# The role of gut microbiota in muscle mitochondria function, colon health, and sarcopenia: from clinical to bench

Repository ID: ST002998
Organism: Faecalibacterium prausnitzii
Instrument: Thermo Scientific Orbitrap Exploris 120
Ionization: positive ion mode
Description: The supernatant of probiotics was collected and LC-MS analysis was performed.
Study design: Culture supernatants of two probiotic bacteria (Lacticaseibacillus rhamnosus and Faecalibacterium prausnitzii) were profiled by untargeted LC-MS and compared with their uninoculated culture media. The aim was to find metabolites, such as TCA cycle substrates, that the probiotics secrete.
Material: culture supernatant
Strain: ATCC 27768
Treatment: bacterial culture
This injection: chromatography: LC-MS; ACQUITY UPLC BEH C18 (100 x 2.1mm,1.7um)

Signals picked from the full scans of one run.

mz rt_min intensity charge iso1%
499.3 3.84 4.3e5 - -
397.2 3.84 3.8e5 - -
860.9 3.84 3.4e5 - -
606.3 3.84 3.2e5 - -
270.2 3.85 3.6e6 - -
837.4 3.85 2.6e6 1 46
374.2 3.85 2.2e6 - -
198.1 3.85 1.9e6 - -
475.2 3.85 1.9e6 - -
307.1 3.85 1.5e6 - -
457.2 3.85 1.4e6 - -
652.3 3.85 1.4e6 - -
450.3 3.85 1.2e6 - -
780.5 3.85 1.2e6 1 46
687.3 3.85 1.0e6 - -
238.0 3.85 1.0e6 - -
671.3 3.85 9.6e5 - -
500.3 3.85 9.0e5 - -
826.5 3.85 8.3e5 1 56
283.1 3.85 7.5e5 - -
400.3 3.85 7.2e5 - -
673.9 3.85 5.8e5 - -
623.2 3.85 5.6e5 - -
551.3 3.85 4.8e5 - -
251.1 3.85 4.2e5 - -
683.3 3.85 3.1e5 - -
174.1 3.85 3.0e5 - -
328.1 3.85 2.7e5 - -
406.1 3.86 3.4e6 - -
304.2 3.86 2.7e6 - -
303.2 3.86 2.3e6 - -
331.2 3.86 2.3e6 1 23
203.1 3.86 2.2e6 - -
409.2 3.86 1.8e6 - -
373.2 3.86 1.3e6 - -
503.2 3.86 1.3e6 - -
898.5 3.86 9.7e5 1 43
1054.0 3.86 7.3e5 1 100
506.2 3.86 6.6e5 - -
892.4 3.86 6.2e5 1 56
